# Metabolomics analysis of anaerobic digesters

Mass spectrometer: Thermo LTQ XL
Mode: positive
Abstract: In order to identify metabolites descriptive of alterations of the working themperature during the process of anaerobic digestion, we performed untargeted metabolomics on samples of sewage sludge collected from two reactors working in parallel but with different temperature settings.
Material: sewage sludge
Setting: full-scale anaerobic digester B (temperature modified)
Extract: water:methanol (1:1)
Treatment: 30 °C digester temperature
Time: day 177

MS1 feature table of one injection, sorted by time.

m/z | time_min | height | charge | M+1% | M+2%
270.242 | 0.58 | 1.5e4 | - | - | -
373.368 | 0.58 | 8.0e3 | - | - | -
372.274 | 0.60 | 3.9e4 | - | - | -
568.426 | 0.60 | 1.7e4 | - | - | -
277.128 | 0.60 | 1.4e4 | - | - | -
267.171 | 0.60 | 1.2e4 | - | - | -
578.549 | 0.62 | 1.3e4 | - | - | -
228.961 | 0.62 | 1.2e4 | - | - | -
245.988 | 0.62 | 1.0e4 | - | - | -
650.644 | 0.62 | 9.7e3 | - | - | -
552.431 | 0.62 | 8.6e3 | - | - | -
286.108 | 0.62 | 8.1e3 | - | - | -
566.549 | 0.63 | 7.2e4 | 1 | 42 | -
552.533 | 0.63 | 5.2e4 | 1 | 26 | -
580.565 | 0.63 | 4.0e4 | 1 | 41 | -
520.507 | 0.63 | 2.4e4 | - | - | -
333.299 | 0.63 | 2.3e4 | - | - | -
648.628 | 0.63 | 1.5e4 | - | - | -
286.143 | 0.63 | 1.2e4 | - | - | -
227.127 | 0.63 | 1.2e4 | - | - | -
228.962 | 0.63 | 1.0e4 | - | - | -
133.027 | 0.63 | 1.0e4 | - | - | -
540.533 | 0.65 | 1.2e5 | 1 | 36 | 9
554.549 | 0.65 | 1.1e5 | 1 | 36 | -
526.518 | 0.65 | 9.0e4 | 1 | 33 | -
568.564 | 0.65 | 5.2e4 | - | - | -
350.326 | 0.65 | 5.1e4 | 1 | 13 | -
336.311 | 0.65 | 5.1e4 | - | - | -
538.518 | 0.65 | 4.8e4 | 1 | 35 | -
512.502 | 0.65 | 4.0e4 | 1 | 28 | -
319.284 | 0.65 | 3.7e4 | - | - | -
151.096 | 0.65 | 2.6e4 | - | - | -
249.206 | 0.65 | 1.6e4 | - | - | -
582.580 | 0.65 | 1.5e4 | 1 | 53 | -
364.342 | 0.65 | 1.2e4 | - | - | -
594.580 | 0.65 | 1.1e4 | - | - | -
564.534 | 0.65 | 9.8e3 | - | - | -
291.253 | 0.65 | 9.3e3 | - | - | -
524.502 | 0.65 | 8.2e3 | - | - | -
596.596 | 0.65 | 7.9e3 | - | - | -
592.565 | 0.65 | 7.8e3 | - | - | -
534.523 | 0.65 | 7.7e3 | - | - | -
432.237 | 0.66 | 1.1e5 | 1 | 27 | -
415.211 | 0.66 | 9.1e4 | - | - | -
357.311 | 0.66 | 6.4e4 | 1 | 14 | -
228.232 | 0.66 | 2.4e4 | - | - | -
308.279 | 0.66 | 1.3e4 | - | - | -
609.591 | 0.66 | 1.2e4 | - | - | -
233.174 | 0.66 | 9.1e3 | - | - | -
425.136 | 0.68 | 4.5e4 | 1 | 29 | -
445.233 | 0.68 | 3.6e4 | 1 | 41 | -
394.352 | 0.68 | 2.8e4 | - | - | -
596.560 | 0.68 | 1.6e4 | - | - | -
377.325 | 0.68 | 1.2e4 | - | - | -
408.368 | 0.68 | 1.2e4 | - | - | -
105.042 | 0.68 | 1.2e4 | - | - | -
235.154 | 0.68 | 1.0e4 | - | - | -
612.591 | 0.68 | 8.8e3 | - | - | -
622.612 | 0.68 | 7.9e3 | - | - | -
502.279 | 0.68 | 7.6e3 | - | - | -
554.514 | 0.68 | 7.5e3 | - | - | -
363.310 | 0.69 | 2.5e4 | - | - | -
582.544 | 0.69 | 2.3e4 | 1 | 40 | -
542.513 | 0.69 | 1.9e4 | - | - | -
570.544 | 0.71 | 1.2e5 | 1 | 38 | -
584.560 | 0.71 | 1.0e5 | 1 | 33 | -
228.195 | 0.71 | 7.2e4 | 1 | 16 | -
556.529 | 0.71 | 6.8e4 | 1 | 39 | -
380.337 | 0.71 | 4.2e4 | - | - | -
568.528 | 0.71 | 2.4e4 | - | - | -
598.575 | 0.71 | 1.9e4 | 1 | 41 | -
317.247 | 0.71 | 1.4e4 | - | - | -
424.326 | 0.71 | 1.2e4 | - | - | -
300.289 | 0.71 | 1.1e4 | - | - | -
536.503 | 0.71 | 1.1e4 | - | - | -
682.635 | 0.71 | 1.0e4 | - | - | -
80.993 | 0.71 | 8.6e3 | - | - | -
64.015 | 0.72 | 3.6e5 | - | - | -
298.274 | 0.72 | 1.5e4 | - | - | -
214.180 | 0.72 | 1.4e4 | - | - | -
335.279 | 0.72 | 9.2e3 | - | - | -
654.602 | 0.72 | 7.6e3 | - | - | -
207.159 | 0.74 | 1.5e5 | 1 | 5 | -
243.170 | 0.74 | 8.1e4 | - | - | -
224.185 | 0.74 | 2.9e4 | - | - | -
237.102 | 0.74 | 1.7e4 | - | - | -
452.394 | 0.74 | 1.4e4 | - | - | -
279.216 | 0.74 | 7.6e3 | - | - | -
244.227 | 0.75 | 5.4e4 | - | - | -
438.379 | 0.75 | 2.9e4 | 1 | 33 | -
191.127 | 0.75 | 2.2e4 | - | - | -
266.196 | 0.75 | 1.0e4 | - | - | -
159.043 | 0.77 | 6.4e4 | - | - | -
424.363 | 0.77 | 5.3e4 | 1 | 14 | -
324.238 | 0.77 | 4.3e4 | - | - | -
231.159 | 0.77 | 3.2e4 | - | - | -
249.169 | 0.77 | 2.1e4 | - | - | -
208.154 | 0.77 | 1.2e4 | - | - | -
144.982 | 0.78 | 7.6e4 | - | - | -
502.373 | 0.78 | 4.9e4 | 1 | 38 | -
142.016 | 0.78 | 4.8e4 | - | - | -
286.237 | 0.78 | 4.6e4 | - | - | -
382.280 | 0.78 | 3.8e4 | - | - | -
146.980 | 0.78 | 2.9e4 | - | - | -
440.321 | 0.78 | 2.2e4 | - | - | -
288.253 | 0.80 | 2.9e5 | 1 | 12 | -
88.075 | 0.80 | 2.7e5 | - | - | -
299.258 | 0.80 | 1.8e5 | - | - | -
482.404 | 0.80 | 6.8e4 | - | - | -
468.389 | 0.80 | 5.4e4 | - | - | -
316.284 | 0.80 | 3.6e4 | - | - | -
498.363 | 0.80 | 2.8e4 | - | - | -
496.420 | 0.80 | 2.4e4 | - | - | -
556.404 | 0.80 | 1.9e4 | - | - | -
115.075 | 0.80 | 1.4e4 | - | - | -
111.066 | 0.80 | 1.2e4 | - | - | -
293.211 | 0.81 | 3.8e5 | - | - | -
193.143 | 0.81 | 1.6e5 | - | - | -
500.378 | 0.81 | 1.2e5 | - | - | -
442.337 | 0.81 | 1.2e5 | - | - | -
330.264 | 0.81 | 1.1e5 | - | - | -
384.295 | 0.81 | 1.1e5 | - | - | -
279.232 | 0.81 | 8.4e4 | - | - | -
616.462 | 0.81 | 8.3e4 | - | - | -
313.237 | 0.81 | 8.1e4 | - | - | -
558.419 | 0.81 | 7.9e4 | - | - | -
526.430 | 0.81 | 7.2e4 | - | - | -
367.269 | 0.81 | 6.0e4 | - | - | -
512.415 | 0.81 | 5.1e4 | - | - | -
570.457 | 0.81 | 5.0e4 | - | - | -
237.169 | 0.81 | 4.8e4 | - | - | -
273.167 | 0.81 | 4.5e4 | - | - | -
331.209 | 0.81 | 3.1e4 | - | - | -
546.399 | 0.81 | 2.6e4 | - | - | -
540.446 | 0.81 | 2.0e4 | - | - | -
614.446 | 0.81 | 1.7e4 | - | - | -
284.222 | 0.83 | 6.0e4 | - | - | -
309.206 | 0.83 | 6.0e4 | - | - | -
400.290 | 0.83 | 4.7e4 | - | - | -
114.091 | 0.83 | 4.7e4 | - | - | -
537.436 | 0.83 | 3.0e4 | - | - | -
246.206 | 0.83 | 2.2e4 | - | - | -
289.162 | 0.83 | 1.8e4 | - | - | -
308.095 | 0.83 | 1.4e4 | - | - | -
66.148 | 0.83 | 1.3e4 | - | - | -
540.411 | 0.83 | 9.4e3 | - | - | -
242.175 | 0.83 | 9.0e3 | - | - | -
194.499 | 0.83 | 8.3e3 | - | - | -
82.052 | 0.83 | 7.6e3 | - | - | -
300.289 | 0.84 | 7.6e4 | 1 | 22 | -
118.086 | 0.84 | 2.1e4 | - | - | -
226.180 | 0.84 | 1.2e4 | - | - | -
140.001 | 0.84 | 1.2e4 | - | - | -
302.268 | 0.84 | 1.1e4 | - | - | -
344.227 | 0.84 | 9.4e3 | - | - | -
406.202 | 0.86 | 3.0e5 | 1 | 20 | -
165.109 | 0.86 | 2.2e4 | - | - | -
304.299 | 0.86 | 1.5e4 | - | - | -
209.138 | 0.86 | 1.2e4 | - | - | -
358.367 | 0.87 | 2.9e4 | 1 | 19 | -
356.352 | 0.87 | 2.5e4 | - | - | -
123.091 | 0.89 | 1.1e5 | 1 | 5 | -
101.071 | 0.89 | 3.9e4 | - | - | -
330.336 | 0.89 | 3.0e4 | 1 | 22 | -
326.378 | 0.89 | 2.0e4 | - | - | -
334.295 | 0.89 | 1.9e4 | - | - | -
399.357 | 0.89 | 1.3e4 | - | - | -
368.424 | 0.89 | 8.4e3 | - | - | -
124.086 | 0.90 | 2.3e4 | - | - | -
328.320 | 0.90 | 2.0e4 | - | - | -
268.097 | 0.90 | 1.2e4 | - | - | -
296.135 | 0.90 | 7.9e3 | - | - | -
192.141 | 0.92 | 8.6e3 | - | - | -
302.305 | 0.93 | 3.5e4 | 1 | 26 | -
372.347 | 0.93 | 1.8e4 | - | - | -
124.087 | 0.93 | 1.6e4 | - | - | -
227.175 | 0.98 | 3.4e4 | - | - | -
370.331 | 0.98 | 1.5e4 | - | - | -
165.109 | 0.98 | 1.1e4 | - | - | -
79.989 | 1.00 | 2.0e5 | - | - | -
64.015 | 1.00 | 2.0e5 | - | - | -
286.118 | 1.00 | 1.2e4 | - | - | -
74.096 | 1.01 | 5.6e4 | - | - | -
81.044 | 1.01 | 1.1e4 | - | - | -
131.081 | 1.01 | 8.1e3 | - | - | -
318.300 | 1.03 | 2.8e4 | - | - | -
83.060 | 1.04 | 5.4e4 | - | - | -
127.050 | 1.06 | 1.6e4 | - | - | -
165.113 | 1.06 | 7.7e3 | - | - | -
122.096 | 1.09 | 9.0e3 | - | - | -
716.060 | 1.10 | 1.2e4 | - | - | -
177.043 | 1.12 | 1.2e5 | - | - | -
83.060 | 1.12 | 4.5e4 | - | - | -
88.063 | 1.12 | 1.9e4 | - | - | -
223.154 | 1.12 | 8.6e3 | - | - | -
709.072 | 1.13 | 9.4e4 | - | - | -
287.043 | 1.13 | 3.7e4 | - | - | -
458.346 | 1.13 | 3.5e4 | - | - | -
230.046 | 1.15 | 1.6e4 | - | - | -
712.066 | 1.16 | 1.3e4 | - | - | -
234.040 | 1.16 | 1.1e4 | - | - | -
397.294 | 1.16 | 8.0e3 | - | - | -
118.086 | 1.16 | 7.9e3 | - | - | -
344.041 | 1.18 | 7.8e3 | - | - | -
59.060 | 1.19 | 3.8e5 | - | - | -
74.096 | 1.19 | 5.5e4 | - | - | -
350.326 | 1.19 | 8.2e3 | - | - | -
336.053 | 1.21 | 3.7e4 | - | - | -
232.043 | 1.22 | 1.8e4 | - | - | -
141.066 | 1.22 | 1.0e4 | - | - | -
380.336 | 1.24 | 7.9e3 | - | - | -
605.033 | 1.24 | 7.5e3 | - | - | -
713.066 | 1.25 | 2.1e5 | - | - | -
707.075 | 1.25 | 2.4e4 | - | - | -
89.059 | 1.25 | 2.1e4 | - | - | -
64.015 | 1.27 | 1.6e5 | - | - | -
79.989 | 1.27 | 1.4e5 | - | - | -
114.091 | 1.27 | 1.6e4 | - | - | -
59.060 | 1.28 | 3.5e5 | - | - | -
306.263 | 1.30 | 1.9e4 | - | - | -
482.404 | 1.30 | 1.7e4 | - | - | -
358.979 | 1.30 | 8.4e3 | - | - | -
113.034 | 1.30 | 8.1e3 | - | - | -
179.040 | 1.31 | 1.7e5 | - | - | -
243.097 | 1.31 | 2.7e4 | - | - | -
82.052 | 1.31 | 9.5e3 | - | - | -
144.138 | 1.31 | 8.4e3 | - | - | -
59.060 | 1.33 | 3.4e5 | - | - | -
127.050 | 1.33 | 2.6e4 | - | - | -
719.058 | 1.34 | 4.1e4 | - | - | -
711.069 | 1.36 | 1.9e5 | - | - | -
164.109 | 1.36 | 1.3e5 | 1 | 7 | -
717.061 | 1.36 | 8.7e4 | - | - | -
74.096 | 1.36 | 5.0e4 | - | - | -
297.242 | 1.36 | 1.2e4 | - | - | -
459.350 | 1.36 | 1.0e4 | - | - | -
151.096 | 1.37 | 7.7e4 | - | - | -
114.091 | 1.37 | 1.0e4 | - | - | -
424.363 | 1.37 | 8.7e3 | - | - | -
105.090 | 1.37 | 8.4e3 | - | - | -
715.063 | 1.39 | 1.7e5 | - | - | -
168.122 | 1.39 | 4.7e4 | - | - | -
88.063 | 1.39 | 1.6e4 | - | - | -
81.044 | 1.39 | 1.1e4 | - | - | -
215.175 | 1.39 | 1.0e4 | - | - | -
196.067 | 1.42 | 9.5e3 | - | - | -
342.044 | 1.45 | 3.1e4 | - | - | -
89.059 | 1.46 | 2.6e4 | - | - | -
546.398 | 1.46 | 8.1e3 | - | - | -
101.070 | 1.48 | 1.3e4 | - | - | -
324.069 | 1.48 | 1.1e4 | - | - | -
177.112 | 1.48 | 7.5e3 | - | - | -
195.122 | 1.49 | 3.2e5 | - | - | -
83.060 | 1.49 | 6.4e4 | - | - | -
212.149 | 1.51 | 4.5e4 | - | - | -
133.085 | 1.51 | 2.1e4 | - | - | -
295.226 | 1.51 | 1.2e4 | - | - | -
293.210 | 1.51 | 9.3e3 | - | - | -
733.996 | 1.51 | 7.7e3 | - | - | -
177.043 | 1.54 | 1.8e5 | - | - | -
217.104 | 1.56 | 3.0e4 | - | - | -
311.221 | 1.57 | 8.6e3 | - | - | -
245.076 | 1.59 | 1.0e4 | - | - | -
79.989 | 1.60 | 2.1e5 | - | - | -
196.125 | 1.60 | 1.6e4 | - | - | -
81.987 | 1.60 | 8.6e3 | - | - | -
124.087 | 1.62 | 1.0e4 | - | - | -
408.368 | 1.62 | 8.1e3 | - | - | -
159.043 | 1.63 | 3.9e4 | - | - | -
123.091 | 1.63 | 3.2e4 | - | - | -
210.133 | 1.63 | 2.0e4 | - | - | -
59.060 | 1.65 | 3.0e5 | - | - | -
64.015 | 1.65 | 1.7e5 | - | - | -
283.049 | 1.65 | 4.2e4 | - | - | -
175.096 | 1.65 | 3.9e4 | - | - | -
232.043 | 1.65 | 1.8e4 | - | - | -
136.061 | 1.65 | 1.4e4 | - | - | -
165.113 | 1.65 | 9.7e3 | - | - | -
496.419 | 1.65 | 9.5e3 | - | - | -
177.112 | 1.65 | 8.7e3 | - | - | -
344.041 | 1.65 | 8.0e3 | - | - | -
735.992 | 1.65 | 7.8e3 | - | - | -
658.050 | 1.65 | 7.5e3 | - | - | -
89.059 | 1.71 | 2.5e4 | - | - | -
195.122 | 1.74 | 2.0e5 | - | - | -
83.060 | 1.74 | 2.8e4 | - | - | -
240.152 | 1.74 | 1.0e4 | - | - | -
144.981 | 1.75 | 3.1e4 | - | - | -
79.029 | 1.77 | 7.9e3 | - | - | -
59.060 | 1.78 | 3.0e5 | - | - | -
83.060 | 1.78 | 2.0e4 | - | - | -
526.430 | 1.78 | 1.1e4 | - | - | -
122.096 | 1.80 | 8.3e3 | - | - | -
289.040 | 1.81 | 1.4e4 | - | - | -
60.044 | 1.83 | 2.4e5 | - | - | -
64.015 | 1.83 | 2.1e5 | - | - | -
88.063 | 1.84 | 1.2e4 | - | - | -
105.042 | 1.87 | 7.6e3 | - | - | -
721.054 | 1.90 | 1.6e4 | - | - | -
452.393 | 1.90 | 9.1e3 | - | - | -
354.284 | 1.90 | 7.7e3 | - | - | -
194.070 | 1.92 | 8.1e3 | - | - | -
502.372 | 1.94 | 2.1e4 | - | - | -
114.091 | 1.94 | 1.4e4 | - | - | -
468.388 | 1.94 | 1.0e4 | - | - | -
82.052 | 1.94 | 7.8e3 | - | - | -
164.110 | 1.95 | 1.3e5 | - | - | -
340.047 | 1.97 | 5.5e4 | - | - | -
181.037 | 1.97 | 4.0e4 | - | - | -
394.352 | 1.97 | 1.3e4 | - | - | -
88.063 | 1.97 | 1.0e4 | - | - | -
546.399 | 1.97 | 8.1e3 | - | - | -
338.050 | 1.98 | 7.8e4 | - | - | -
285.046 | 1.98 | 6.2e4 | - | - | -
101.071 | 1.98 | 1.5e4 | - | - | -
230.046 | 1.98 | 1.3e4 | - | - | -
714.063 | 2.00 | 1.7e4 | - | - | -
438.378 | 2.00 | 1.6e4 | - | - | -
259.115 | 2.01 | 9.4e3 | - | - | -
285.032 | 2.03 | 1.1e4 | - | - | -
239.148 | 2.04 | 7.8e4 | - | - | -
287.116 | 2.04 | 1.5e4 | - | - | -
136.061 | 2.06 | 9.8e4 | - | - | -
124.086 | 2.09 | 2.0e4 | - | - | -
124.087 | 2.10 | 1.4e4 | - | - | -
79.989 | 2.12 | 1.9e5 | - | - | -
261.130 | 2.12 | 2.3e4 | - | - | -
165.113 | 2.12 | 9.9e3 | - | - | -
88.063 | 2.12 | 9.0e3 | - | - | -
289.041 | 2.13 | 9.1e3 | - | - | -
256.175 | 2.15 | 4.4e4 | - | - | -
512.414 | 2.15 | 8.9e3 | - | - | -
293.211 | 2.16 | 9.3e3 | - | - | -
123.091 | 2.18 | 1.3e4 | - | - | -
101.071 | 2.19 | 2.1e4 | - | - | -
83.060 | 2.19 | 1.6e4 | - | - | -
168.065 | 2.21 | 1.3e4 | - | - | -
503.375 | 2.21 | 8.0e3 | - | - | -
287.116 | 2.22 | 2.6e4 | - | - | -
266.124 | 2.24 | 7.0e4 | 1 | 11 | -
130.158 | 2.24 | 2.3e4 | - | - | -
397.294 | 2.24 | 8.8e3 | - | - | -
111.066 | 2.24 | 8.7e3 | - | - | -
79.989 | 2.26 | 2.4e5 | - | - | -
136.061 | 2.27 | 3.1e5 | - | - | -
181.027 | 2.27 | 1.6e4 | - | - | -
219.122 | 2.30 | 1.5e4 | - | - | -
59.060 | 2.32 | 1.8e5 | - | - | -
81.044 | 2.32 | 9.1e3 | - | - | -
137.045 | 2.33 | 1.5e5 | - | - | -
252.102 | 2.33 | 2.5e4 | - | - | -
254.159 | 2.33 | 2.5e4 | - | - | -
252.118 | 2.35 | 1.8e4 | - | - | -
268.096 | 2.36 | 9.4e3 | - | - | -
79.989 | 2.38 | 3.5e5 | - | - | -
137.045 | 2.41 | 2.4e5 | - | - | -
181.027 | 2.41 | 1.5e4 | - | - | -
111.066 | 2.41 | 1.3e4 | - | - | -
286.119 | 2.41 | 8.2e3 | - | - | -
60.044 | 2.43 | 2.4e5 | - | - | -
287.116 | 2.43 | 3.9e4 | - | - | -
252.103 | 2.46 | 5.6e4 | - | - | -
268.097 | 2.46 | 1.6e4 | - | - | -
88.075 | 2.47 | 2.2e5 | - | - | -
287.116 | 2.50 | 3.8e4 | - | - | -
252.127 | 2.50 | 1.4e4 | - | - | -
114.091 | 2.50 | 8.3e3 | - | - | -
268.111 | 2.52 | 1.1e4 | - | - | -
79.989 | 2.53 | 3.6e5 | 1 | 2 | -
60.044 | 2.53 | 2.7e5 | - | - | -
64.015 | 2.53 | 2.1e5 | - | - | -
124.087 | 2.53 | 1.2e4 | - | - | -
252.090 | 2.56 | 1.5e4 | - | - | -
227.175 | 2.61 | 5.0e4 | - | - | -
268.109 | 2.61 | 2.2e4 | - | - | -
252.103 | 2.63 | 7.5e4 | - | - | -
252.096 | 2.63 | 3.3e4 | - | - | -
59.060 | 2.64 | 1.6e5 | - | - | -
96.921 | 2.64 | 9.0e3 | - | - | -
80.948 | 2.64 | 8.8e3 | - | - | -
145.097 | 2.66 | 7.9e4 | - | - | -
142.016 | 2.67 | 6.5e4 | - | - | -
252.088 | 2.67 | 1.1e4 | - | - | -
128.070 | 2.69 | 2.3e4 | - | - | -
252.051 | 2.69 | 2.0e4 | - | - | -
200.902 | 2.69 | 1.6e4 | - | - | -
118.086 | 2.69 | 1.2e4 | - | - | -
252.095 | 2.70 | 2.7e4 | - | - | -
252.166 | 2.70 | 1.8e4 | - | - | -
143.081 | 2.70 | 8.6e3 | - | - | -
358.367 | 2.70 | 8.0e3 | - | - | -
141.032 | 2.72 | 1.2e4 | - | - | -
252.082 | 2.72 | 1.0e4 | - | - | -
252.077 | 2.72 | 8.6e3 | - | - | -
252.080 | 2.73 | 1.1e4 | - | - | -
252.086 | 2.75 | 1.1e4 | - | - | -
253.106 | 2.76 | 9.8e4 | 1 | 8 | -
254.115 | 2.76 | 2.6e4 | - | - | -
627.193 | 2.76 | 1.4e4 | - | - | -
105.042 | 2.78 | 7.9e3 | - | - | -
